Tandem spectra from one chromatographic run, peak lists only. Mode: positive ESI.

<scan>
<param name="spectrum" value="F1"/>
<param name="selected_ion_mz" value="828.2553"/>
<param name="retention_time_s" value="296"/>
<msms>
<peak moz="147.0437" height="100"/>
<peak moz="293.1018" height="64"/>
<peak moz="317.0622" height="29"/>
<peak moz="195.0279" height="23"/>
<peak moz="148.0474" height="19"/>
<peak moz="111.0438" height="18"/>
<peak moz="355.1699" height="18"/>
<peak moz="294.1058" height="16"/>
<peak moz="265.1020" height="13"/>
<peak moz="275.0916" height="13"/>
</msms>
</scan>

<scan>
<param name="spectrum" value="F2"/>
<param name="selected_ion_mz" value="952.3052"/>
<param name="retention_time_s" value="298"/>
<msms>
<peak moz="331.0807" height="100"/>
<peak moz="293.1004" height="96"/>
<peak moz="147.0435" height="93"/>
<peak moz="209.0449" height="86"/>
<peak moz="332.0837" height="71"/>
<peak moz="335.0752" height="63"/>
<peak moz="301.0704" height="30"/>
<peak moz="333.0873" height="26"/>
<peak moz="317.0661" height="22"/>
<peak moz="787.2219" height="21"/>
</msms>
</scan>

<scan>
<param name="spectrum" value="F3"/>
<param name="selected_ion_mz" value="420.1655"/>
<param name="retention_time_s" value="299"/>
<msms>
<peak moz="147.0445" height="100"/>
<peak moz="146.0574" height="13"/>
<peak moz="148.0483" height="13"/>
<peak moz="79.0547" height="11"/>
<peak moz="175.1198" height="11"/>
<peak moz="213.0925" height="10"/>
<peak moz="198.1078" height="9"/>
<peak moz="225.1212" height="9"/>
<peak moz="293.1041" height="9"/>
<peak moz="177.1364" height="9"/>
</msms>
</scan>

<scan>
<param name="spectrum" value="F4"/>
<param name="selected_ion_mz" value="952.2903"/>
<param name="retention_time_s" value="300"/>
<msms>
<peak moz="147.0435" height="100"/>
<peak moz="293.1009" height="99"/>
<peak moz="317.0655" height="93"/>
<peak moz="331.0812" height="61"/>
<peak moz="332.0850" height="47"/>
<peak moz="479.1176" height="23"/>
<peak moz="209.0448" height="20"/>
<peak moz="333.0866" height="18"/>
<peak moz="318.0681" height="18"/>
<peak moz="319.0762" height="17"/>
</msms>
</scan>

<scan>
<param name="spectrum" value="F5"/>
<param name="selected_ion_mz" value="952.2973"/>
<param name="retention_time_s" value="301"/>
<msms>
<peak moz="147.0431" height="100"/>
<peak moz="293.1004" height="83"/>
<peak moz="317.0648" height="83"/>
<peak moz="209.0442" height="56"/>
<peak moz="331.0826" height="48"/>
<peak moz="332.0872" height="41"/>
<peak moz="335.0746" height="23"/>
<peak moz="771.2161" height="22"/>
<peak moz="301.0702" height="21"/>
<peak moz="319.0780" height="21"/>
</msms>
</scan>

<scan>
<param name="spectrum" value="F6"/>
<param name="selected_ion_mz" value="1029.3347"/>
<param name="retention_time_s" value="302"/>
<msms>
<peak moz="245.0918" height="100"/>
<peak moz="293.1012" height="42"/>
<peak moz="147.0434" height="39"/>
<peak moz="413.1321" height="30"/>
<peak moz="246.0941" height="26"/>
<peak moz="395.1225" height="25"/>
<peak moz="575.1866" height="11"/>
<peak moz="557.1763" height="10"/>
<peak moz="294.1068" height="9"/>
<peak moz="414.1350" height="8"/>
</msms>
</scan>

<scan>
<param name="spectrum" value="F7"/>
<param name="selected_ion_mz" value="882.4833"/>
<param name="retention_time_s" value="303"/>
<msms>
<peak moz="882.4838" height="100"/>
<peak moz="147.0463" height="10"/>
<peak moz="293.1043" height="4"/>
<peak moz="317.0681" height="3"/>
<peak moz="455.1424" height="3"/>
<peak moz="265.0785" height="2"/>
<peak moz="871.2964" height="2"/>
<peak moz="651.8665" height="2"/>
<peak moz="430.2608" height="2"/>
<peak moz="478.1306" height="2"/>
</msms>
</scan>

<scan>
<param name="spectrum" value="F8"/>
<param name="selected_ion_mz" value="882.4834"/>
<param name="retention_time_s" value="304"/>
<msms>
<peak moz="882.4859" height="100"/>
<peak moz="317.0665" height="51"/>
<peak moz="147.0439" height="30"/>
<peak moz="866.4874" height="22"/>
<peak moz="880.4677" height="16"/>
<peak moz="293.0984" height="14"/>
<peak moz="318.0712" height="13"/>
<peak moz="284.1447" height="12"/>
<peak moz="312.1913" height="12"/>
<peak moz="430.1320" height="11"/>
</msms>
</scan>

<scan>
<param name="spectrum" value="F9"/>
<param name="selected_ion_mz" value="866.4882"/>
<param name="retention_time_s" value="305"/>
<msms>
<peak moz="866.4880" height="100"/>
<peak moz="317.0648" height="1"/>
<peak moz="147.0449" height="1"/>
<peak moz="148.0451" height="1"/>
<peak moz="295.1011" height="1"/>
<peak moz="213.0885" height="1"/>
<peak moz="115.1125" height="1"/>
</msms>
</scan>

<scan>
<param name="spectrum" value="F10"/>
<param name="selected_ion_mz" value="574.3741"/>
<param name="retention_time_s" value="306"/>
<msms>
<peak moz="574.3741" height="100"/>
<peak moz="147.0430" height="45"/>
<peak moz="110.0577" height="20"/>
<peak moz="293.1063" height="18"/>
<peak moz="195.1079" height="17"/>
<peak moz="317.0678" height="17"/>
<peak moz="374.1451" height="17"/>
<peak moz="251.1528" height="15"/>
<peak moz="161.0710" height="15"/>
<peak moz="572.3277" height="14"/>
</msms>
</scan>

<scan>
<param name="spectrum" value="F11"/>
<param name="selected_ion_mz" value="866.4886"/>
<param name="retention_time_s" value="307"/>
<msms>
<peak moz="866.4890" height="100"/>
<peak moz="147.0428" height="8"/>
<peak moz="248.0888" height="8"/>
<peak moz="293.1032" height="6"/>
<peak moz="864.4562" height="4"/>
<peak moz="317.0648" height="4"/>
<peak moz="771.2254" height="3"/>
<peak moz="334.0733" height="3"/>
<peak moz="318.0658" height="3"/>
<peak moz="371.1533" height="3"/>
</msms>
</scan>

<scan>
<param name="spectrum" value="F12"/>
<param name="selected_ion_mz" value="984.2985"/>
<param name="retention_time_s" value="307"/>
<msms>
<peak moz="293.1019" height="100"/>
<peak moz="147.0432" height="94"/>
<peak moz="185.0445" height="36"/>
<peak moz="167.0336" height="34"/>
<peak moz="294.1060" height="24"/>
<peak moz="275.0907" height="12"/>
<peak moz="231.1005" height="12"/>
<peak moz="213.0881" height="9"/>
<peak moz="329.0834" height="7"/>
<peak moz="148.0474" height="7"/>
</msms>
</scan>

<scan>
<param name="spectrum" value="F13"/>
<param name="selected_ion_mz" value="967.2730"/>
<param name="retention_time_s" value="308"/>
<msms>
<peak moz="293.1020" height="100"/>
<peak moz="147.0439" height="90"/>
<peak moz="177.0543" height="77"/>
<peak moz="323.1129" height="70"/>
<peak moz="193.0476" height="34"/>
<peak moz="167.0331" height="27"/>
<peak moz="185.0432" height="26"/>
<peak moz="317.0648" height="20"/>
<peak moz="324.1160" height="16"/>
<peak moz="319.0771" height="14"/>
</msms>
</scan>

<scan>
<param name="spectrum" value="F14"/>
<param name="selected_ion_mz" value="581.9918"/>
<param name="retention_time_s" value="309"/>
<msms>
<peak moz="147.0430" height="100"/>
<peak moz="579.2218" height="23"/>
<peak moz="182.0838" height="22"/>
<peak moz="177.0542" height="20"/>
<peak moz="95.0521" height="19"/>
<peak moz="275.0997" height="19"/>
<peak moz="466.2726" height="19"/>
<peak moz="130.0475" height="18"/>
<peak moz="110.0932" height="18"/>
<peak moz="194.1177" height="17"/>
</msms>
</scan>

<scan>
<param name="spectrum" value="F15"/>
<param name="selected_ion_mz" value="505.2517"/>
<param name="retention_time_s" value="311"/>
<msms>
<peak moz="213.1596" height="100"/>
<peak moz="147.0428" height="55"/>
<peak moz="341.0609" height="23"/>
<peak moz="195.1488" height="15"/>
<peak moz="214.1627" height="13"/>
<peak moz="293.0995" height="13"/>
<peak moz="148.0435" height="12"/>
<peak moz="137.0604" height="10"/>
<peak moz="193.1275" height="9"/>
<peak moz="211.1476" height="8"/>
</msms>
</scan>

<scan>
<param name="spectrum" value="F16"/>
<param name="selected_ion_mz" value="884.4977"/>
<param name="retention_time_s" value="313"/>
<msms>
<peak moz="884.4966" height="100"/>
<peak moz="882.4763" height="3"/>
<peak moz="147.0427" height="2"/>
<peak moz="880.4954" height="1"/>
<peak moz="866.4857" height="1"/>
<peak moz="881.4872" height="1"/>
<peak moz="293.1018" height="1"/>
<peak moz="317.0617" height="1"/>
<peak moz="259.0857" height="1"/>
<peak moz="882.2883" height="1"/>
</msms>
</scan>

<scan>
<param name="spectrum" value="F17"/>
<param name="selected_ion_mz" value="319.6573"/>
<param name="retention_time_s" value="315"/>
<msms>
<peak moz="123.0430" height="100"/>
<peak moz="222.1127" height="55"/>
<peak moz="165.0540" height="23"/>
<peak moz="236.1293" height="16"/>
<peak moz="124.0456" height="9"/>
<peak moz="221.1250" height="9"/>
<peak moz="293.1838" height="7"/>
<peak moz="105.0302" height="7"/>
<peak moz="147.0516" height="7"/>
<peak moz="166.0549" height="6"/>
</msms>
</scan>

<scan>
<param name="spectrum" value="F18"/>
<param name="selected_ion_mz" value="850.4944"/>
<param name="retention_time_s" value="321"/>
<msms>
<peak moz="850.4943" height="100"/>
<peak moz="147.0436" height="1"/>
<peak moz="317.0647" height="1"/>
<peak moz="848.4584" height="1"/>
</msms>
</scan>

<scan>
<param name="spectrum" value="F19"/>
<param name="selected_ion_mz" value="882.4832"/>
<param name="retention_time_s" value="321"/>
<msms>
<peak moz="882.4846" height="100"/>
<peak moz="880.4668" height="10"/>
<peak moz="879.4517" height="4"/>
<peak moz="878.4592" height="4"/>
<peak moz="317.0672" height="3"/>
<peak moz="293.0999" height="3"/>
<peak moz="428.3181" height="2"/>
<peak moz="147.0454" height="2"/>
<peak moz="99.0777" height="2"/>
<peak moz="681.1974" height="2"/>
</msms>
</scan>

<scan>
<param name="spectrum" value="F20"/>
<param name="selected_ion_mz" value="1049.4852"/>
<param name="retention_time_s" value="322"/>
<msms>
<peak moz="1049.4839" height="100"/>
<peak moz="147.0445" height="8"/>
<peak moz="293.1022" height="5"/>
<peak moz="273.1234" height="5"/>
<peak moz="317.0651" height="4"/>
<peak moz="429.2991" height="4"/>
<peak moz="136.0741" height="3"/>
<peak moz="1047.5731" height="3"/>
<peak moz="480.1266" height="3"/>
<peak moz="399.3201" height="3"/>
</msms>
</scan>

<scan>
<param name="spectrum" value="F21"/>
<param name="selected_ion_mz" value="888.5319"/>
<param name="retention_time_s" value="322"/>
<msms>
<peak moz="886.5171" height="100"/>
<peak moz="888.5209" height="21"/>
<peak moz="885.5063" height="16"/>
<peak moz="884.5035" height="10"/>
<peak moz="126.1247" height="5"/>
<peak moz="870.5201" height="5"/>
<peak moz="871.5300" height="4"/>
<peak moz="147.0420" height="3"/>
<peak moz="380.3351" height="3"/>
<peak moz="398.3405" height="3"/>
</msms>
</scan>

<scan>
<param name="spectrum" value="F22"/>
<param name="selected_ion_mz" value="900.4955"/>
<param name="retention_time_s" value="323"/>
<msms>
<peak moz="900.4930" height="100"/>
<peak moz="396.3150" height="5"/>
<peak moz="854.4843" height="5"/>
<peak moz="898.4908" height="5"/>
<peak moz="293.0988" height="5"/>
<peak moz="898.4725" height="4"/>
<peak moz="153.0920" height="4"/>
<peak moz="91.0588" height="4"/>
<peak moz="429.3207" height="4"/>
<peak moz="151.1326" height="4"/>
</msms>
</scan>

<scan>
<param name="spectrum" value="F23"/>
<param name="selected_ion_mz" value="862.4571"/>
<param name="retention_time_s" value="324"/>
<msms>
<peak moz="862.4572" height="100"/>
<peak moz="293.1010" height="3"/>
<peak moz="147.0422" height="3"/>
<peak moz="323.1103" height="2"/>
<peak moz="393.0894" height="2"/>
<peak moz="223.1711" height="2"/>
<peak moz="120.0859" height="2"/>
<peak moz="364.1182" height="2"/>
<peak moz="407.0002" height="2"/>
<peak moz="260.1107" height="2"/>
</msms>
</scan>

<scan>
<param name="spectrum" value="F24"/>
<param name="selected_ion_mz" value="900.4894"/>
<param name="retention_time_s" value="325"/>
<msms>
<peak moz="514.1946" height="100"/>
<peak moz="900.4902" height="77"/>
<peak moz="515.1913" height="47"/>
<peak moz="468.1825" height="40"/>
<peak moz="496.1792" height="32"/>
<peak moz="282.1078" height="31"/>
<peak moz="136.0767" height="31"/>
<peak moz="293.1061" height="30"/>
<peak moz="147.0432" height="29"/>
<peak moz="577.3714" height="28"/>
</msms>
</scan>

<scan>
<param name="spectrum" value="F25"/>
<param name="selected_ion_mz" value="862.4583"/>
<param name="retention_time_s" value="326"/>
<msms>
<peak moz="862.4560" height="100"/>
<peak moz="250.0982" height="17"/>
<peak moz="249.0990" height="17"/>
<peak moz="860.4559" height="15"/>
<peak moz="492.1511" height="14"/>
<peak moz="356.2444" height="13"/>
<peak moz="147.0477" height="12"/>
<peak moz="155.0851" height="12"/>
<peak moz="692.3684" height="11"/>
<peak moz="201.1588" height="11"/>
</msms>
</scan>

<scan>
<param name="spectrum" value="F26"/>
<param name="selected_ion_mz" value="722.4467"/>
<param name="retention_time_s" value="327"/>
<msms>
<peak moz="722.4461" height="100"/>
<peak moz="199.1708" height="16"/>
<peak moz="145.0482" height="8"/>
<peak moz="163.0569" height="7"/>
<peak moz="622.0298" height="5"/>
<peak moz="720.4237" height="5"/>
<peak moz="181.1584" height="5"/>
<peak moz="147.0422" height="4"/>
<peak moz="325.1099" height="4"/>
<peak moz="127.0370" height="3"/>
</msms>
</scan>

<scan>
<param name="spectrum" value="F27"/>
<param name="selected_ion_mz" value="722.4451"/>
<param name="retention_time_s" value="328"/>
<msms>
<peak moz="722.4411" height="100"/>
<peak moz="147.0430" height="25"/>
<peak moz="622.0341" height="10"/>
<peak moz="606.5665" height="9"/>
<peak moz="173.0610" height="7"/>
<peak moz="358.0759" height="7"/>
<peak moz="642.8946" height="7"/>
<peak moz="163.0395" height="6"/>
<peak moz="293.1057" height="6"/>
<peak moz="223.1151" height="6"/>
</msms>
</scan>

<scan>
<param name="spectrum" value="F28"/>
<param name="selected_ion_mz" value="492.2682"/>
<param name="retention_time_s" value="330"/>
<msms>
<peak moz="398.3409" height="100"/>
<peak moz="399.3425" height="29"/>
<peak moz="260.0795" height="13"/>
<peak moz="147.0459" height="9"/>
<peak moz="400.3461" height="9"/>
<peak moz="432.2383" height="7"/>
<peak moz="370.1250" height="7"/>
<peak moz="373.1570" height="7"/>
<peak moz="88.0407" height="7"/>
<peak moz="278.0869" height="7"/>
</msms>
</scan>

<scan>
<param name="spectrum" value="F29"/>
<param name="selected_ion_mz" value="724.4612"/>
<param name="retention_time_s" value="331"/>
<msms>
<peak moz="724.4575" height="100"/>
<peak moz="722.4495" height="24"/>
<peak moz="622.0311" height="17"/>
<peak moz="104.0704" height="8"/>
<peak moz="177.0558" height="7"/>
<peak moz="253.1529" height="7"/>
<peak moz="87.0491" height="7"/>
<peak moz="599.2471" height="6"/>
<peak moz="147.0414" height="6"/>
<peak moz="104.0447" height="6"/>
</msms>
</scan>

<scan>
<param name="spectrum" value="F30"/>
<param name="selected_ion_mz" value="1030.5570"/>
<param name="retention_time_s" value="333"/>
<msms>
<peak moz="1030.5502" height="100"/>
<peak moz="147.0425" height="22"/>
<peak moz="293.1002" height="21"/>
<peak moz="1028.5363" height="21"/>
<peak moz="870.5033" height="15"/>
<peak moz="317.0658" height="14"/>
<peak moz="1028.6805" height="12"/>
<peak moz="222.0735" height="11"/>
<peak moz="298.1040" height="11"/>
<peak moz="715.7128" height="10"/>
</msms>
</scan>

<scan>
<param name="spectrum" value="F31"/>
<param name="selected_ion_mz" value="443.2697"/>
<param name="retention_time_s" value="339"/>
<msms>
<peak moz="398.3418" height="100"/>
<peak moz="399.3445" height="29"/>
<peak moz="400.3472" height="5"/>
<peak moz="129.0546" height="3"/>
<peak moz="85.0287" height="3"/>
</msms>
</scan>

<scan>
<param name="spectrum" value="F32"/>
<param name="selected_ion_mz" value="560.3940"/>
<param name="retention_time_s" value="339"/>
<msms>
<peak moz="560.3952" height="100"/>
<peak moz="558.3777" height="12"/>
</msms>
</scan>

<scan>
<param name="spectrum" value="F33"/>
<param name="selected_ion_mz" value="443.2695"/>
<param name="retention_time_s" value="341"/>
<msms>
<peak moz="398.3408" height="100"/>
<peak moz="399.3452" height="32"/>
<peak moz="400.3492" height="6"/>
<peak moz="129.0538" height="6"/>
<peak moz="85.0289" height="4"/>
<peak moz="396.3253" height="3"/>
<peak moz="98.0955" height="2"/>
</msms>
</scan>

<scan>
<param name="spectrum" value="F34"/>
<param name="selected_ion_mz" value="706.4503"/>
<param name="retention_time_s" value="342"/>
<msms>
<peak moz="706.4500" height="100"/>
<peak moz="704.4320" height="5"/>
</msms>
</scan>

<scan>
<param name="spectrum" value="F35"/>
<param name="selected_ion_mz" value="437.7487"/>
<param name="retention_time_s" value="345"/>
<msms>
<peak moz="398.3399" height="100"/>
<peak moz="399.3448" height="35"/>
<peak moz="129.0517" height="14"/>
<peak moz="400.3494" height="12"/>
<peak moz="85.0295" height="10"/>
<peak moz="98.0977" height="10"/>
<peak moz="437.7522" height="10"/>
<peak moz="97.0300" height="5"/>
<peak moz="153.0561" height="5"/>
<peak moz="111.0448" height="4"/>
</msms>
</scan>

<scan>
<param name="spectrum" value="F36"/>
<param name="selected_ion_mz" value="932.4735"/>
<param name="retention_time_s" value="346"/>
<msms>
<peak moz="317.0662" height="100"/>
<peak moz="932.4733" height="34"/>
<peak moz="479.1141" height="31"/>
<peak moz="318.0670" height="18"/>
<peak moz="930.4614" height="17"/>
<peak moz="319.0665" height="15"/>
<peak moz="771.2230" height="11"/>
<peak moz="127.0910" height="8"/>
<peak moz="786.4131" height="8"/>
<peak moz="609.1006" height="7"/>
</msms>
</scan>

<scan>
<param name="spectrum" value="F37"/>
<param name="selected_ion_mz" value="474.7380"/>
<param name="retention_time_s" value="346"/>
<msms>
<peak moz="398.3410" height="100"/>
<peak moz="399.3433" height="32"/>
<peak moz="98.9848" height="25"/>
<peak moz="243.0254" height="14"/>
<peak moz="127.0375" height="11"/>
<peak moz="227.0323" height="9"/>
<peak moz="201.0034" height="5"/>
<peak moz="80.9721" height="5"/>
<peak moz="176.9964" height="5"/>
<peak moz="98.0955" height="4"/>
</msms>
</scan>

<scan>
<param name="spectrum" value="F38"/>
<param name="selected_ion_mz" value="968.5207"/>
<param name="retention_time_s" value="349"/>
<msms>
<peak moz="968.5162" height="100"/>
<peak moz="965.5485" height="18"/>
<peak moz="964.5434" height="15"/>
<peak moz="966.5474" height="14"/>
<peak moz="317.0658" height="9"/>
<peak moz="147.0432" height="7"/>
<peak moz="364.0718" height="5"/>
<peak moz="526.3283" height="5"/>
<peak moz="318.0788" height="5"/>
<peak moz="445.4969" height="5"/>
</msms>
</scan>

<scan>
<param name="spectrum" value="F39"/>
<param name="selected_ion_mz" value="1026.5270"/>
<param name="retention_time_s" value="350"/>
<msms>
<peak moz="1026.5199" height="100"/>
<peak moz="963.8901" height="10"/>
<peak moz="293.1059" height="9"/>
<peak moz="1024.5059" height="8"/>
<peak moz="123.1279" height="8"/>
<peak moz="110.0705" height="8"/>
<peak moz="415.3163" height="8"/>
<peak moz="925.8512" height="8"/>
<peak moz="149.1325" height="7"/>
<peak moz="577.3831" height="7"/>
</msms>
</scan>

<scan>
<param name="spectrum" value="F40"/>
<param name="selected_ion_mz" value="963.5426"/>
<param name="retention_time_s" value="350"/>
<msms>
<peak moz="963.5443" height="100"/>
<peak moz="317.0662" height="13"/>
<peak moz="259.1116" height="7"/>
<peak moz="961.5129" height="7"/>
<peak moz="258.1000" height="7"/>
<peak moz="325.1175" height="5"/>
<peak moz="167.0276" height="5"/>
<peak moz="438.2411" height="5"/>
<peak moz="464.2098" height="5"/>
<peak moz="615.1713" height="5"/>
</msms>
</scan>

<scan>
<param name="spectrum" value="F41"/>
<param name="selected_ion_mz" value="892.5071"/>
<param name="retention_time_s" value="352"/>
<msms>
<peak moz="892.5092" height="100"/>
<peak moz="163.0911" height="25"/>
<peak moz="147.0452" height="21"/>
<peak moz="568.3118" height="18"/>
<peak moz="119.0496" height="17"/>
<peak moz="136.0787" height="17"/>
<peak moz="163.0516" height="17"/>
<peak moz="213.0993" height="17"/>
<peak moz="181.1309" height="16"/>
<peak moz="627.3182" height="15"/>
</msms>
</scan>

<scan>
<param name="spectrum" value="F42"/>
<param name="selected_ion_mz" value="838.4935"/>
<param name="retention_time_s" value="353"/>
<msms>
<peak moz="838.4916" height="100"/>
<peak moz="147.0430" height="4"/>
<peak moz="474.1586" height="3"/>
<peak moz="163.0701" height="2"/>
<peak moz="436.2206" height="2"/>
<peak moz="832.7051" height="2"/>
<peak moz="521.2500" height="2"/>
<peak moz="622.6060" height="2"/>
<peak moz="699.1293" height="2"/>
<peak moz="127.0343" height="2"/>
</msms>
</scan>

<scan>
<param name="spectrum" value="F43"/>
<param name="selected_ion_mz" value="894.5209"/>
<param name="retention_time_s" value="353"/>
<msms>
<peak moz="894.5195" height="100"/>
<peak moz="892.4992" height="4"/>
<peak moz="227.1970" height="2"/>
<peak moz="891.8998" height="2"/>
<peak moz="514.3185" height="2"/>
<peak moz="422.2314" height="2"/>
<peak moz="334.9570" height="2"/>
<peak moz="622.0196" height="1"/>
<peak moz="852.4980" height="1"/>
<peak moz="247.1044" height="1"/>
</msms>
</scan>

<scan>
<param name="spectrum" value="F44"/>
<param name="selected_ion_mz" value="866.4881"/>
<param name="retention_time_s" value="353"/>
<msms>
<peak moz="866.4899" height="100"/>
<peak moz="864.5098" height="35"/>
<peak moz="293.0924" height="4"/>
<peak moz="147.0418" height="3"/>
<peak moz="545.8429" height="3"/>
<peak moz="415.7318" height="2"/>
<peak moz="508.0428" height="2"/>
<peak moz="555.1405" height="2"/>
<peak moz="120.0802" height="2"/>
<peak moz="292.9601" height="2"/>
</msms>
</scan>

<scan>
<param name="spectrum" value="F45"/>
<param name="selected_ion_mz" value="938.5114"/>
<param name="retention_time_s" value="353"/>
<msms>
<peak moz="938.5085" height="100"/>
<peak moz="936.4254" height="18"/>
<peak moz="203.0160" height="15"/>
<peak moz="895.5239" height="12"/>
<peak moz="317.0738" height="12"/>
<peak moz="295.1285" height="12"/>
<peak moz="894.5115" height="11"/>
<peak moz="936.5351" height="11"/>
<peak moz="147.0444" height="11"/>
<peak moz="177.0544" height="10"/>
</msms>
</scan>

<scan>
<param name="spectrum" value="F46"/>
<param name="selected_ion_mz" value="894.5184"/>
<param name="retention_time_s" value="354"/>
<msms>
<peak moz="894.5196" height="100"/>
<peak moz="892.5021" height="7"/>
<peak moz="189.1850" height="2"/>
<peak moz="317.0615" height="2"/>
<peak moz="527.1906" height="1"/>
<peak moz="802.7510" height="1"/>
<peak moz="607.8153" height="1"/>
<peak moz="891.7608" height="1"/>
<peak moz="145.0426" height="1"/>
<peak moz="555.2712" height="1"/>
</msms>
</scan>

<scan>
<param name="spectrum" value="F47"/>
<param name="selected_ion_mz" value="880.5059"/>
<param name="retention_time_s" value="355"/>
<msms>
<peak moz="880.5049" height="100"/>
<peak moz="878.4827" height="15"/>
<peak moz="127.1156" height="9"/>
<peak moz="421.8349" height="9"/>
<peak moz="519.6891" height="8"/>
<peak moz="339.0119" height="8"/>
<peak moz="488.2374" height="8"/>
<peak moz="257.1595" height="7"/>
<peak moz="112.0756" height="7"/>
<peak moz="196.0589" height="7"/>
</msms>
</scan>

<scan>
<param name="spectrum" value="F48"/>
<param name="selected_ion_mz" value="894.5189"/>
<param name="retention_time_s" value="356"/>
<msms>
<peak moz="894.5187" height="100"/>
<peak moz="892.4957" height="2"/>
<peak moz="892.8456" height="1"/>
<peak moz="810.0232" height="1"/>
<peak moz="766.3519" height="1"/>
<peak moz="215.1503" height="1"/>
<peak moz="390.2642" height="1"/>
<peak moz="577.1763" height="1"/>
<peak moz="98.0629" height="1"/>
<peak moz="129.0576" height="1"/>
</msms>
</scan>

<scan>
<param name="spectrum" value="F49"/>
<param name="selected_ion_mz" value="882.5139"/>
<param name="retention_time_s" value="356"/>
<msms>
<peak moz="882.5194" height="100"/>
<peak moz="880.4991" height="31"/>
<peak moz="624.5168" height="4"/>
<peak moz="148.0479" height="4"/>
<peak moz="561.1526" height="4"/>
<peak moz="417.1271" height="4"/>
<peak moz="786.6973" height="3"/>
<peak moz="155.1184" height="3"/>
<peak moz="172.0369" height="3"/>
<peak moz="293.0934" height="3"/>
</msms>
</scan>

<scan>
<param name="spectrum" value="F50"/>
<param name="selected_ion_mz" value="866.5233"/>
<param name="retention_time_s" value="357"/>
<msms>
<peak moz="866.5241" height="100"/>
<peak moz="864.5127" height="14"/>
<peak moz="862.9465" height="2"/>
<peak moz="317.0704" height="2"/>
<peak moz="864.2787" height="2"/>
<peak moz="826.5978" height="2"/>
<peak moz="123.0617" height="1"/>
<peak moz="572.9280" height="1"/>
<peak moz="349.0690" height="1"/>
<peak moz="126.0508" height="1"/>
</msms>
</scan>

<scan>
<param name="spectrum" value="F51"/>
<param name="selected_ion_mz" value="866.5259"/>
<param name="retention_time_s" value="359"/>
<msms>
<peak moz="866.5170" height="100"/>
<peak moz="864.4999" height="7"/>
<peak moz="864.8929" height="6"/>
<peak moz="83.0518" height="5"/>
<peak moz="145.0633" height="5"/>
<peak moz="404.1495" height="5"/>
<peak moz="129.0713" height="5"/>
<peak moz="286.1424" height="5"/>
<peak moz="374.1334" height="5"/>
<peak moz="211.1126" height="4"/>
</msms>
</scan>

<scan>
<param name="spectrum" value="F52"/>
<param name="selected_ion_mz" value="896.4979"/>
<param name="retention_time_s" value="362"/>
<msms>
<peak moz="896.4985" height="100"/>
<peak moz="894.5045" height="22"/>
<peak moz="147.0420" height="8"/>
<peak moz="84.0824" height="6"/>
<peak moz="317.0525" height="6"/>
<peak moz="318.0715" height="6"/>
<peak moz="293.0984" height="6"/>
<peak moz="665.2602" height="6"/>
<peak moz="201.1643" height="6"/>
<peak moz="564.7996" height="6"/>
</msms>
</scan>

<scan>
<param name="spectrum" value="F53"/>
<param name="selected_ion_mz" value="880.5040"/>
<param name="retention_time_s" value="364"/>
<msms>
<peak moz="880.5026" height="100"/>
<peak moz="681.9336" height="4"/>
<peak moz="622.0319" height="3"/>
<peak moz="293.1007" height="3"/>
<peak moz="193.0414" height="3"/>
<peak moz="231.1183" height="3"/>
<peak moz="129.0622" height="3"/>
<peak moz="779.2921" height="3"/>
<peak moz="878.4869" height="3"/>
<peak moz="157.0935" height="2"/>
</msms>
</scan>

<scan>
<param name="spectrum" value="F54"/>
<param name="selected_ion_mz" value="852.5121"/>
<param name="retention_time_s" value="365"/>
<msms>
<peak moz="852.5087" height="100"/>
<peak moz="850.4918" height="52"/>
<peak moz="163.0402" height="5"/>
<peak moz="410.2401" height="5"/>
<peak moz="203.0838" height="5"/>
<peak moz="111.0424" height="5"/>
<peak moz="246.1299" height="5"/>
<peak moz="236.9922" height="4"/>
<peak moz="663.6970" height="4"/>
<peak moz="327.1641" height="4"/>
</msms>
</scan>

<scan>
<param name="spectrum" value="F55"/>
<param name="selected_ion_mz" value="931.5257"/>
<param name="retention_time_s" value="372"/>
<msms>
<peak moz="317.0637" height="100"/>
<peak moz="253.1972" height="36"/>
<peak moz="381.3111" height="31"/>
<peak moz="399.3283" height="29"/>
<peak moz="129.0545" height="28"/>
<peak moz="771.2106" height="23"/>
<peak moz="271.2121" height="19"/>
<peak moz="87.0455" height="17"/>
<peak moz="99.0817" height="16"/>
<peak moz="233.0693" height="15"/>
</msms>
</scan>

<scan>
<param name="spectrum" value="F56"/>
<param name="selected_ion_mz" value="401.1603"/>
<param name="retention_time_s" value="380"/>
<msms>
<peak moz="119.0480" height="100"/>
<peak moz="115.9622" height="35"/>
<peak moz="332.1897" height="16"/>
<peak moz="97.0261" height="15"/>
<peak moz="179.9607" height="15"/>
<peak moz="300.0712" height="15"/>
<peak moz="127.0081" height="15"/>
<peak moz="204.9840" height="14"/>
<peak moz="331.9542" height="13"/>
<peak moz="199.0717" height="13"/>
</msms>
</scan>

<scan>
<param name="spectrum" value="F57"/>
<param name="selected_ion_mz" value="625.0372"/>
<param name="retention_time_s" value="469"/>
<msms>
<peak moz="622.0287" height="100"/>
<peak moz="623.0319" height="32"/>
<peak moz="540.0049" height="16"/>
<peak moz="477.9880" height="8"/>
<peak moz="558.0197" height="6"/>
<peak moz="541.0095" height="5"/>
<peak moz="393.9709" height="5"/>
<peak moz="475.9913" height="4"/>
<peak moz="455.9875" height="3"/>
<peak moz="351.9595" height="3"/>
</msms>
</scan>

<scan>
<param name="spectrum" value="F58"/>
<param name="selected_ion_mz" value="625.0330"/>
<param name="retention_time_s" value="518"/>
<msms>
<peak moz="622.0292" height="100"/>
<peak moz="623.0305" height="43"/>
<peak moz="540.0049" height="17"/>
<peak moz="477.9880" height="9"/>
<peak moz="558.0142" height="7"/>
<peak moz="393.9711" height="5"/>
<peak moz="455.9841" height="4"/>
<peak moz="413.9770" height="4"/>
<peak moz="541.0125" height="4"/>
<peak moz="475.9921" height="4"/>
</msms>
</scan>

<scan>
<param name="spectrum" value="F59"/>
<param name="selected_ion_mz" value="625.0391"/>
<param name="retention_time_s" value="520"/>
<msms>
<peak moz="622.0292" height="100"/>
<peak moz="623.0301" height="35"/>
<peak moz="540.0061" height="12"/>
<peak moz="477.9883" height="9"/>
<peak moz="541.0060" height="5"/>
<peak moz="558.0172" height="5"/>
<peak moz="393.9672" height="4"/>
<peak moz="331.9551" height="4"/>
<peak moz="455.9879" height="4"/>
<peak moz="475.9927" height="3"/>
</msms>
</scan>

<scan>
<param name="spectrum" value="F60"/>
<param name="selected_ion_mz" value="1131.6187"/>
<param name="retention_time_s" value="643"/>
<msms>
<peak moz="534.4851" height="100"/>
<peak moz="598.1335" height="52"/>
<peak moz="261.0356" height="47"/>
<peak moz="516.4829" height="41"/>
<peak moz="262.2516" height="39"/>
<peak moz="1131.6199" height="36"/>
<peak moz="535.4926" height="32"/>
<peak moz="517.4828" height="28"/>
<peak moz="162.0772" height="18"/>
<peak moz="437.0891" height="13"/>
</msms>
</scan>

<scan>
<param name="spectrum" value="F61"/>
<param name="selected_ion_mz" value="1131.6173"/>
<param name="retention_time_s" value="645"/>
<msms>
<peak moz="534.4822" height="100"/>
<peak moz="262.2533" height="35"/>
<peak moz="162.0715" height="32"/>
<peak moz="535.4940" height="28"/>
<peak moz="261.0402" height="25"/>
<peak moz="516.4803" height="22"/>
<peak moz="952.5382" height="19"/>
<peak moz="536.4882" height="17"/>
<peak moz="84.0461" height="16"/>
<peak moz="350.3097" height="14"/>
</msms>
</scan>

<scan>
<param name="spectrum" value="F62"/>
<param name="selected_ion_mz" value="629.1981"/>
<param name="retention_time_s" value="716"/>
<msms>
<peak moz="355.0710" height="100"/>
<peak moz="356.0697" height="58"/>
<peak moz="285.0085" height="50"/>
<peak moz="223.0618" height="48"/>
<peak moz="359.0267" height="46"/>
<peak moz="299.0625" height="40"/>
<peak moz="281.0506" height="35"/>
<peak moz="225.0393" height="35"/>
<peak moz="341.0203" height="29"/>
<peak moz="267.0024" height="27"/>
</msms>
</scan>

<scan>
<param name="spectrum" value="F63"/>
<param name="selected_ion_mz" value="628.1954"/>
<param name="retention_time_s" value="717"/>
<msms>
<peak moz="355.0692" height="100"/>
<peak moz="223.0633" height="59"/>
<peak moz="299.0607" height="53"/>
<peak moz="356.0703" height="46"/>
<peak moz="266.9985" height="41"/>
<peak moz="225.0436" height="39"/>
<peak moz="285.0101" height="39"/>
<peak moz="359.0284" height="39"/>
<peak moz="281.0516" height="33"/>
<peak moz="371.1018" height="25"/>
</msms>
</scan>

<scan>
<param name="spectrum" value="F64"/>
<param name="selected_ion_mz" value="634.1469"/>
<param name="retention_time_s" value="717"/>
<msms>
<peak moz="634.1512" height="100"/>
<peak moz="357.0633" height="43"/>
<peak moz="224.0662" height="29"/>
<peak moz="356.0710" height="28"/>
<peak moz="359.0646" height="23"/>
<peak moz="358.0759" height="23"/>
<peak moz="225.0637" height="23"/>
<peak moz="286.0071" height="20"/>
<peak moz="287.0034" height="19"/>
<peak moz="299.0844" height="18"/>
</msms>
</scan>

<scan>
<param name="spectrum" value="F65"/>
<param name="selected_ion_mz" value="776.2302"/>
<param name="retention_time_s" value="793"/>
<msms>
<peak moz="355.0689" height="100"/>
<peak moz="299.0645" height="60"/>
<peak moz="281.0522" height="47"/>
<peak moz="357.0704" height="42"/>
<peak moz="223.0631" height="36"/>
<peak moz="356.0706" height="36"/>
<peak moz="285.0065" height="32"/>
<peak moz="359.0270" height="30"/>
<peak moz="360.0242" height="26"/>
<peak moz="297.0818" height="25"/>
</msms>
</scan>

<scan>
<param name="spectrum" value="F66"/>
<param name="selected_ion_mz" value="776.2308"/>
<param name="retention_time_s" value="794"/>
<msms>
<peak moz="355.0700" height="100"/>
<peak moz="299.0621" height="35"/>
<peak moz="359.0243" height="30"/>
<peak moz="223.0616" height="24"/>
<peak moz="267.0017" height="22"/>
<peak moz="285.0102" height="21"/>
<peak moz="429.0846" height="20"/>
<peak moz="281.0496" height="19"/>
<peak moz="341.0264" height="18"/>
<peak moz="149.0443" height="15"/>
</msms>
</scan>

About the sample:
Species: Solanum tuberosum
Acquired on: maXis Impact
Study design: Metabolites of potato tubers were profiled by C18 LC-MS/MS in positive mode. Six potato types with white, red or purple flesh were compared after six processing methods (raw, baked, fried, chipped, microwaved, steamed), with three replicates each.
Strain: Purple Majesty
Treatment: Chips
Method: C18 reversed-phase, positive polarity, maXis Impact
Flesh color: Purple
Material: potato tuber
Title: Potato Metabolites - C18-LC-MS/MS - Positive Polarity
